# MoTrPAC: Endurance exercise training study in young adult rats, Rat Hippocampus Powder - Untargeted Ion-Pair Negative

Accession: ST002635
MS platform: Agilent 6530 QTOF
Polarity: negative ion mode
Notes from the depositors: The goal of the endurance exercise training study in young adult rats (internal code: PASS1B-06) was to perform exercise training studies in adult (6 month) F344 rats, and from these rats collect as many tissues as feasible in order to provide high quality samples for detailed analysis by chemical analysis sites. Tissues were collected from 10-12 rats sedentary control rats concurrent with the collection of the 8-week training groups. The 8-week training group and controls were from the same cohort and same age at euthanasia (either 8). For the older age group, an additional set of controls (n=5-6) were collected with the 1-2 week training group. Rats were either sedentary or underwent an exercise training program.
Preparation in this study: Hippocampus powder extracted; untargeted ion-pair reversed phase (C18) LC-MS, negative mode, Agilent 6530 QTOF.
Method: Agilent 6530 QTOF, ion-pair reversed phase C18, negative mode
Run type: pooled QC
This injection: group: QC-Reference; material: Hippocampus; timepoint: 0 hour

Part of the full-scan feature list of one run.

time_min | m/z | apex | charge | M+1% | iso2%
13.58 | 741.041 | 3.2e3 | - | - | -
13.58 | 737.042 | 2.9e3 | - | - | -
13.58 | 711.036 | 2.8e3 | - | - | -
13.58 | 767.050 | 2.6e3 | - | - | -
13.58 | 532.111 | 2.1e3 | - | - | -
13.58 | 591.019 | 1.7e3 | - | - | -
13.58 | 776.053 | 1.7e3 | - | - | -
13.58 | 894.057 | 1.2e3 | - | - | -
13.58 | 617.085 | 1.1e3 | - | - | -
13.60 | 787.051 | 3.2e3 | - | - | -
13.60 | 691.038 | 3.0e3 | - | - | -
13.60 | 709.028 | 2.8e3 | - | - | -
13.60 | 795.048 | 2.6e3 | - | - | -
13.60 | 752.046 | 2.4e3 | - | - | -
13.60 | 813.059 | 2.2e3 | - | - | -
13.60 | 748.049 | 1.9e3 | - | - | -
13.60 | 710.047 | 1.9e3 | - | - | -
13.60 | 714.037 | 1.9e3 | - | - | -
13.60 | 629.028 | 1.9e3 | - | - | -
13.60 | 778.048 | 1.8e3 | - | - | -
13.60 | 615.022 | 1.7e3 | - | - | -
13.60 | 758.044 | 1.7e3 | - | - | -
13.60 | 694.043 | 1.7e3 | - | - | -
13.60 | 929.068 | 1.6e3 | - | - | -
13.60 | 885.067 | 1.6e3 | - | - | -
13.60 | 913.062 | 1.5e3 | 1 | 82 | -
13.60 | 579.023 | 1.4e3 | - | - | -
13.60 | 674.041 | 1.3e3 | - | - | -
13.60 | 567.010 | 1.3e3 | - | - | -
13.60 | 602.023 | 1.2e3 | - | - | -
13.62 | 723.045 | 3.2e3 | 1 | 58 | 98
13.62 | 697.039 | 3.1e3 | - | - | -
13.62 | 761.041 | 2.7e3 | - | - | -
13.62 | 869.054 | 2.3e3 | - | - | -
13.62 | 599.014 | 2.2e3 | - | - | -
13.62 | 740.046 | 2.2e3 | - | - | -
13.62 | 829.056 | 2.1e3 | - | - | -
13.62 | 857.052 | 2.0e3 | - | - | -
13.62 | 845.058 | 2.0e3 | - | - | -
13.62 | 607.024 | 1.8e3 | - | - | -
13.62 | 671.028 | 1.7e3 | - | - | -
13.62 | 736.053 | 1.7e3 | - | - | -
13.62 | 882.071 | 1.7e3 | - | - | -
13.62 | 744.052 | 1.6e3 | - | - | -
13.62 | 909.068 | 1.4e3 | 1 | 75 | -
13.62 | 876.057 | 1.3e3 | - | - | -
13.62 | 898.056 | 1.3e3 | - | - | -
13.62 | 537.009 | 1.2e3 | - | - | -
13.62 | 943.048 | 1.1e3 | - | - | -
13.62 | 622.038 | 1.1e3 | - | - | -
13.62 | 955.061 | 1.0e3 | - | - | -
13.63 | 445.199 | 3.8e3 | - | - | -
13.63 | 737.035 | 2.7e3 | - | - | -
13.63 | 753.047 | 2.7e3 | - | - | -
13.63 | 807.048 | 2.6e3 | 1 | 69 | 106
13.63 | 661.026 | 2.5e3 | - | - | -
13.63 | 734.042 | 1.9e3 | - | - | -
13.63 | 826.046 | 1.9e3 | - | - | -
13.63 | 756.047 | 1.9e3 | - | - | -
13.63 | 842.050 | 1.6e3 | - | - | -
13.63 | 668.025 | 1.6e3 | - | - | -
13.63 | 860.049 | 1.5e3 | - | - | -
13.63 | 143.992 | 1.4e3 | - | - | -
13.63 | 648.035 | 1.4e3 | - | - | -
13.63 | 880.076 | 1.4e3 | - | - | -
13.63 | 900.064 | 1.3e3 | - | - | -
13.65 | 651.028 | 2.3e3 | - | - | -
13.65 | 798.049 | 1.8e3 | - | - | -
13.65 | 670.030 | 1.7e3 | - | - | -
13.65 | 621.022 | 1.7e3 | - | - | -
13.65 | 814.055 | 1.7e3 | - | - | -
13.65 | 887.056 | 1.6e3 | - | - | -
13.65 | 664.355 | 1.0e3 | - | - | -
13.65 | 902.062 | 1.0e3 | - | - | -
13.65 | 484.276 | 9.7e2 | - | - | -
13.67 | 847.056 | 2.2e3 | - | - | -
13.67 | 853.056 | 2.2e3 | - | - | -
13.67 | 766.052 | 2.0e3 | - | - | -
13.67 | 820.056 | 1.8e3 | - | - | -
13.67 | 871.069 | 1.8e3 | - | - | -
13.67 | 802.055 | 1.8e3 | - | - | -
13.67 | 764.036 | 1.8e3 | - | - | -
13.67 | 768.059 | 1.7e3 | - | - | -
13.67 | 838.054 | 1.6e3 | - | - | -
13.67 | 874.058 | 1.5e3 | - | - | -
13.67 | 666.036 | 1.5e3 | - | - | -
13.67 | 662.042 | 1.4e3 | - | - | -
13.67 | 575.022 | 1.3e3 | - | - | -
13.67 | 612.034 | 1.2e3 | - | - | -
13.67 | 908.074 | 1.1e3 | - | - | -
13.67 | 888.083 | 9.8e2 | - | - | -
13.68 | 773.052 | 2.6e3 | 1 | 70 | -
13.68 | 843.058 | 2.3e3 | 1 | 66 | -
13.68 | 823.056 | 2.2e3 | - | - | -
13.68 | 444.162 | 2.2e3 | - | - | -
13.68 | 667.024 | 2.0e3 | - | - | -
13.68 | 855.053 | 1.9e3 | - | - | -
13.68 | 746.034 | 1.8e3 | - | - | -
13.68 | 623.014 | 1.8e3 | - | - | -
13.68 | 836.057 | 1.7e3 | - | - | -
13.68 | 430.291 | 1.7e3 | - | - | -
13.68 | 664.034 | 1.5e3 | - | - | -
13.68 | 959.071 | 1.0e3 | - | - | -
13.70 | 707.037 | 2.7e3 | - | - | -
13.70 | 381.166 | 1.9e3 | - | - | -
13.70 | 754.050 | 1.7e3 | - | - | -
13.70 | 685.030 | 1.7e3 | - | - | -
13.70 | 609.014 | 1.6e3 | - | - | -
13.70 | 911.049 | 1.5e3 | - | - | -
13.70 | 554.007 | 1.5e3 | - | - | -
13.70 | 891.062 | 1.4e3 | 1 | 80 | -
13.70 | 832.058 | 1.4e3 | - | - | -
13.70 | 545.011 | 1.3e3 | - | - | -
13.70 | 840.053 | 1.3e3 | - | - | -
13.70 | 652.025 | 1.3e3 | - | - | -
13.70 | 636.017 | 1.1e3 | - | - | -
13.70 | 890.067 | 1.1e3 | - | - | -
13.70 | 624.036 | 1.1e3 | - | - | -
13.72 | 763.034 | 2.9e3 | - | - | -
13.72 | 679.034 | 2.1e3 | - | - | -
13.72 | 869.071 | 2.0e3 | - | - | -
13.72 | 804.050 | 1.8e3 | - | - | -
13.72 | 500.250 | 1.7e3 | - | - | -
13.72 | 877.065 | 1.7e3 | - | - | -
13.72 | 796.049 | 1.6e3 | - | - | -
13.72 | 738.052 | 1.6e3 | - | - | -
13.72 | 692.042 | 1.5e3 | - | - | -
13.72 | 688.045 | 1.4e3 | - | - | -
13.72 | 852.064 | 1.3e3 | - | - | -
13.73 | 812.046 | 1.9e3 | - | - | -
13.73 | 824.054 | 1.7e3 | - | - | -
13.73 | 698.052 | 1.5e3 | - | - | -
13.73 | 872.052 | 1.5e3 | - | - | -
13.73 | 838.062 | 1.5e3 | - | - | -
13.73 | 646.028 | 1.3e3 | - | - | -
13.73 | 902.074 | 1.1e3 | - | - | -
13.73 | 918.060 | 1.0e3 | - | - | -
13.75 | 739.040 | 2.6e3 | - | - | -
13.75 | 781.043 | 2.5e3 | - | - | -
13.75 | 799.056 | 2.3e3 | 1 | 77 | -
13.75 | 813.052 | 2.2e3 | - | - | -
13.75 | 766.047 | 2.2e3 | - | - | -
13.75 | 757.526 | 2.1e3 | - | - | -
13.75 | 784.049 | 2.0e3 | - | - | -
13.75 | 629.019 | 1.9e3 | - | - | -
13.75 | 854.062 | 1.9e3 | - | - | -
13.75 | 728.043 | 1.9e3 | - | - | -
13.75 | 834.056 | 1.8e3 | - | - | -
13.75 | 788.053 | 1.8e3 | - | - | -
13.75 | 828.061 | 1.7e3 | - | - | -
13.75 | 850.069 | 1.7e3 | - | - | -
13.75 | 605.016 | 1.6e3 | - | - | -
13.75 | 866.066 | 1.5e3 | - | - | -
13.75 | 856.069 | 1.5e3 | - | - | -
13.75 | 903.064 | 1.3e3 | - | - | -
13.75 | 927.071 | 1.3e3 | - | - | -
13.75 | 886.054 | 1.3e3 | - | - | -
13.75 | 905.046 | 1.1e3 | - | - | -
13.75 | 547.009 | 9.5e2 | - | - | -
13.77 | 796.497 | 3.0e3 | 1 | 59 | -
13.77 | 831.062 | 2.0e3 | - | - | -
13.77 | 772.054 | 1.9e3 | - | - | -
13.77 | 822.056 | 1.9e3 | - | - | -
13.77 | 730.045 | 1.8e3 | - | - | -
13.77 | 762.038 | 1.8e3 | - | - | -
13.77 | 597.011 | 1.6e3 | - | - | -
13.77 | 864.062 | 1.6e3 | - | - | -
13.77 | 782.067 | 1.5e3 | - | - | -
13.77 | 886.068 | 1.3e3 | - | - | -
13.77 | 577.015 | 1.3e3 | - | - | -
13.77 | 862.062 | 1.2e3 | - | - | -
13.77 | 956.068 | 1.1e3 | - | - | -
13.78 | 995.657 | 3.4e3 | 1 | 88 | 47
13.78 | 835.567 | 3.0e3 | - | - | -
13.78 | 868.065 | 2.7e3 | - | - | -
13.78 | 567.390 | 2.5e3 | - | - | -
13.78 | 767.042 | 2.3e3 | - | - | -
13.78 | 703.364 | 2.1e3 | - | - | -
13.78 | 816.061 | 2.1e3 | - | - | -
13.78 | 793.524 | 2.0e3 | - | - | -
13.78 | 786.054 | 1.7e3 | - | - | -
13.78 | 770.051 | 1.6e3 | - | - | -
13.78 | 712.413 | 1.6e3 | - | - | -
13.78 | 672.042 | 1.5e3 | - | - | -
13.78 | 912.074 | 1.4e3 | - | - | -
13.78 | 870.070 | 1.3e3 | - | - | -
13.78 | 614.027 | 1.1e3 | - | - | -
13.80 | 782.481 | 2.4e3 | - | - | -
13.80 | 804.528 | 1.9e3 | - | - | -
13.80 | 655.015 | 1.8e3 | - | - | -
13.80 | 794.044 | 1.7e3 | - | - | -
13.80 | 750.060 | 1.6e3 | - | - | -
13.80 | 744.037 | 1.6e3 | - | - | -
13.80 | 671.033 | 1.6e3 | - | - | -
13.80 | 698.041 | 1.5e3 | - | - | -
13.80 | 690.053 | 1.5e3 | - | - | -
13.80 | 889.039 | 1.3e3 | - | - | -
13.80 | 916.077 | 1.2e3 | - | - | -
13.80 | 928.072 | 1.2e3 | - | - | -
13.80 | 658.047 | 1.1e3 | - | - | -
13.80 | 573.017 | 1.0e3 | - | - | -
13.82 | 790.049 | 2.4e3 | - | - | -
13.82 | 742.045 | 2.1e3 | - | - | -
13.82 | 760.038 | 1.8e3 | - | - | -
13.82 | 792.053 | 1.8e3 | - | - | -
13.82 | 740.054 | 1.5e3 | - | - | -
13.82 | 732.046 | 1.4e3 | - | - | -
13.82 | 823.043 | 1.4e3 | - | - | -
13.82 | 625.021 | 1.3e3 | - | - | -
13.83 | 818.060 | 2.0e3 | - | - | -
13.83 | 806.058 | 1.8e3 | - | - | -
13.83 | 798.062 | 1.7e3 | - | - | -
13.83 | 794.062 | 1.6e3 | - | - | -
13.83 | 651.020 | 1.5e3 | - | - | -
13.83 | 734.048 | 1.5e3 | - | - | -
13.83 | 762.050 | 1.5e3 | - | - | -
13.83 | 872.068 | 1.1e3 | - | - | -
13.83 | 896.069 | 1.1e3 | - | - | -
13.83 | 991.051 | 1.0e3 | - | - | -
13.85 | 807.055 | 2.2e3 | - | - | -
13.85 | 749.038 | 1.9e3 | - | - | -
13.85 | 711.025 | 1.6e3 | - | - | -
13.85 | 716.032 | 1.4e3 | - | - | -
13.85 | 692.046 | 1.2e3 | - | - | -
13.85 | 892.054 | 1.2e3 | - | - | -
13.85 | 876.053 | 9.7e2 | - | - | -
13.87 | 287.122 | 2.8e3 | - | - | -
13.87 | 496.309 | 2.2e3 | - | - | -
13.87 | 703.032 | 2.2e3 | - | - | -
13.87 | 757.036 | 2.0e3 | - | - | -
13.87 | 841.057 | 1.5e3 | - | - | -
13.87 | 402.297 | 1.5e3 | - | - | -
13.87 | 712.035 | 1.5e3 | - | - | -
13.87 | 1177.067 | 1.4e3 | - | - | -
13.87 | 911.006 | 1.1e3 | - | - | -
13.87 | 921.049 | 1.1e3 | - | - | -
13.87 | 975.051 | 1.0e3 | - | - | -
13.88 | 473.220 | 3.5e3 | - | - | -
13.88 | 401.899 | 3.4e3 | - | - | -
13.88 | 514.361 | 1.7e3 | - | - | -
13.88 | 721.034 | 1.6e3 | - | - | -
13.88 | 1073.044 | 1.5e3 | - | - | -
13.88 | 883.047 | 1.4e3 | - | - | -
13.88 | 884.065 | 1.4e3 | - | - | -
13.88 | 775.049 | 1.4e3 | - | - | -
13.88 | 857.042 | 1.2e3 | - | - | -
13.88 | 829.041 | 1.2e3 | - | - | -
13.90 | 407.279 | 2.7e3 | - | - | -
13.90 | 679.023 | 2.1e3 | - | - | -
13.90 | 725.029 | 1.7e3 | - | - | -
13.90 | 675.022 | 1.7e3 | - | - | -
13.90 | 1167.059 | 1.5e3 | - | - | -
13.90 | 645.028 | 1.5e3 | - | - | -
13.90 | 713.023 | 1.5e3 | - | - | -
13.90 | 665.014 | 1.5e3 | - | - | -
13.90 | 840.049 | 1.4e3 | - | - | -
13.90 | 497.310 | 1.3e3 | - | - | -
13.90 | 939.051 | 1.2e3 | - | - | -
13.90 | 890.055 | 1.1e3 | - | - | -
13.90 | 894.074 | 1.0e3 | - | - | -
13.90 | 940.076 | 9.9e2 | - | - | -
13.90 | 1017.058 | 9.6e2 | - | - | -
13.92 | 760.045 | 1.6e3 | - | - | -
13.92 | 852.058 | 1.5e3 | - | - | -
13.92 | 788.041 | 1.4e3 | - | - | -
13.92 | 63.993 | 1.4e3 | - | - | -
13.92 | 919.039 | 1.4e3 | - | - | -
13.92 | 829.054 | 1.3e3 | - | - | -
13.92 | 854.051 | 1.2e3 | - | - | -
13.92 | 881.057 | 1.2e3 | - | - | -
13.92 | 866.073 | 1.1e3 | - | - | -
13.93 | 426.260 | 2.0e3 | - | - | -
13.93 | 770.047 | 1.4e3 | - | - | -
13.93 | 1143.052 | 1.3e3 | - | - | -
13.93 | 880.056 | 1.3e3 | - | - | -
13.93 | 1033.055 | 1.2e3 | - | - | -
13.93 | 892.067 | 1.2e3 | - | - | -
13.93 | 605.004 | 1.2e3 | - | - | -
13.93 | 720.033 | 1.2e3 | - | - | -
13.93 | 888.057 | 1.1e3 | - | - | -
13.93 | 929.038 | 1.1e3 | - | - | -
13.93 | 904.056 | 1.0e3 | - | - | -
13.95 | 1038.022 | 2.3e3 | - | - | -
13.95 | 498.293 | 1.8e3 | - | - | -
13.95 | 1071.044 | 1.8e3 | - | - | -
13.95 | 803.042 | 1.8e3 | - | - | -
13.95 | 513.992 | 1.3e3 | - | - | -
13.95 | 833.043 | 1.3e3 | - | - | -
13.95 | 710.045 | 1.2e3 | - | - | -
13.95 | 998.066 | 1.1e3 | - | - | -
13.95 | 885.065 | 1.0e3 | - | - | -
13.95 | 961.044 | 9.6e2 | - | - | -
13.97 | 486.876 | 3.0e3 | - | - | -
13.97 | 802.043 | 1.8e3 | - | - | -
13.97 | 834.044 | 1.7e3 | - | - | -
13.97 | 798.053 | 1.5e3 | - | - | -
13.97 | 843.048 | 1.4e3 | - | - | -
13.97 | 1005.042 | 1.2e3 | - | - | -
13.97 | 474.225 | 1.1e3 | - | - | -
13.97 | 1130.061 | 9.9e2 | - | - | -
13.98 | 737.024 | 1.5e3 | - | - | -
13.98 | 1007.034 | 1.2e3 | - | - | -
13.98 | 877.042 | 1.1e3 | - | - | -
14.00 | 401.338 | 2.0e3 | - | - | -
14.00 | 1095.060 | 1.8e3 | - | - | -
14.00 | 1065.058 | 1.7e3 | - | - | -
14.00 | 1171.067 | 1.5e3 | - | - | -
14.00 | 1084.074 | 1.4e3 | - | - | -
14.00 | 1075.055 | 1.4e3 | - | - | -
14.00 | 511.018 | 1.3e3 | - | - | -
14.00 | 1111.063 | 1.2e3 | - | - | -
14.00 | 969.051 | 1.1e3 | - | - | -
14.00 | 556.987 | 1.1e3 | - | - | -
14.02 | 472.004 | 2.1e3 | - | - | -
14.02 | 928.050 | 1.3e3 | - | - | -
14.02 | 935.040 | 1.2e3 | - | - | -
14.02 | 1031.049 | 1.1e3 | - | - | -
14.02 | 865.029 | 1.1e3 | - | - | -
14.02 | 1026.059 | 9.7e2 | - | - | -
14.03 | 539.286 | 2.2e3 | - | - | -
14.03 | 1069.052 | 2.0e3 | - | - | -
14.03 | 967.056 | 1.6e3 | - | - | -
14.03 | 982.042 | 1.5e3 | - | - | -
14.03 | 955.039 | 1.5e3 | - | - | -
14.03 | 1023.045 | 1.5e3 | - | - | -
14.03 | 989.050 | 1.3e3 | - | - | -
14.03 | 784.054 | 1.1e3 | - | - | -
14.03 | 862.052 | 1.1e3 | - | - | -
14.03 | 1108.084 | 1.1e3 | - | - | -
14.03 | 916.062 | 9.5e2 | - | - | -
14.05 | 953.046 | 2.5e3 | - | - | -
14.05 | 389.309 | 2.4e3 | - | - | -
14.05 | 1085.049 | 1.8e3 | - | - | -
14.05 | 1029.051 | 1.6e3 | - | - | -
14.05 | 1064.055 | 1.5e3 | - | - | -
14.05 | 1021.049 | 1.4e3 | - | - | -
14.05 | 956.057 | 1.2e3 | - | - | -
14.05 | 940.058 | 1.1e3 | - | - | -
14.05 | 722.033 | 1.0e3 | - | - | -
14.08 | 571.854 | 4.0e3 | - | - | -
14.08 | 1089.039 | 2.4e3 | - | - | -
14.08 | 1175.058 | 2.2e3 | - | - | -
14.08 | 1121.049 | 2.0e3 | - | - | -
14.08 | 1185.061 | 1.9e3 | - | - | -
14.08 | 1152.057 | 1.7e3 | - | - | -
14.08 | 1055.047 | 1.7e3 | - | - | -
14.08 | 1061.038 | 1.6e3 | 1 | 101 | -
14.08 | 992.048 | 1.6e3 | 1 | 67 | -
14.08 | 1192.071 | 1.5e3 | - | - | -
14.08 | 939.030 | 1.4e3 | - | - | -
14.08 | 1190.064 | 1.4e3 | - | - | -
14.08 | 1124.052 | 1.4e3 | - | - | -
14.08 | 512.306 | 1.4e3 | - | - | -
14.08 | 919.029 | 1.4e3 | - | - | -
14.08 | 551.031 | 1.3e3 | - | - | -
14.08 | 1006.059 | 1.3e3 | - | - | -
14.08 | 960.055 | 1.2e3 | - | - | -
14.08 | 1194.083 | 1.2e3 | - | - | -
14.08 | 932.040 | 1.2e3 | - | - | -
14.08 | 100.934 | 1.2e3 | - | - | -
14.08 | 1050.063 | 1.1e3 | - | - | -
14.08 | 952.059 | 1.1e3 | - | - | -
14.08 | 803.043 | 1.1e3 | - | - | -
14.08 | 922.048 | 1.0e3 | - | - | -
14.10 | 1193.057 | 2.5e3 | - | - | -
14.10 | 1095.044 | 2.4e3 | - | - | -
14.10 | 1097.052 | 2.3e3 | - | - | -
14.10 | 1093.054 | 2.3e3 | - | - | -
14.10 | 231.944 | 2.1e3 | - | - | -
14.10 | 1119.055 | 2.1e3 | - | - | -
14.10 | 1141.051 | 2.1e3 | - | - | -
14.10 | 1103.047 | 2.0e3 | - | - | -
14.10 | 1173.060 | 2.0e3 | - | - | -
14.10 | 999.031 | 2.0e3 | - | - | -
14.10 | 1099.055 | 1.9e3 | - | - | -
14.10 | 1111.049 | 1.9e3 | - | - | -
14.10 | 1195.061 | 1.8e3 | - | - | -
14.10 | 1011.044 | 1.7e3 | - | - | -
14.10 | 1053.045 | 1.7e3 | - | - | -
14.10 | 1019.046 | 1.7e3 | - | - | -
14.10 | 979.039 | 1.6e3 | - | - | -
14.10 | 1184.070 | 1.5e3 | - | - | -
14.10 | 1116.059 | 1.5e3 | - | - | -
14.10 | 1072.050 | 1.5e3 | - | - | -
14.10 | 957.037 | 1.5e3 | - | - | -
14.10 | 1009.039 | 1.5e3 | - | - | -
14.10 | 1126.060 | 1.5e3 | - | - | -
14.10 | 1001.038 | 1.4e3 | - | - | -
14.10 | 1140.068 | 1.4e3 | - | - | -
14.10 | 977.045 | 1.4e3 | - | - | -
14.10 | 1013.034 | 1.4e3 | - | - | -
14.10 | 975.039 | 1.4e3 | - | - | -
14.10 | 947.040 | 1.3e3 | - | - | -
14.12 | 391.290 | 2.8e3 | - | - | -
14.12 | 1123.028 | 2.7e3 | - | - | -
14.12 | 1179.058 | 2.6e3 | - | - | -
14.12 | 1107.046 | 2.3e3 | - | - | -
14.12 | 1197.056 | 2.3e3 | - | - | -
14.12 | 1145.056 | 2.2e3 | 1 | 82 | -
14.12 | 1065.040 | 2.1e3 | - | - | -
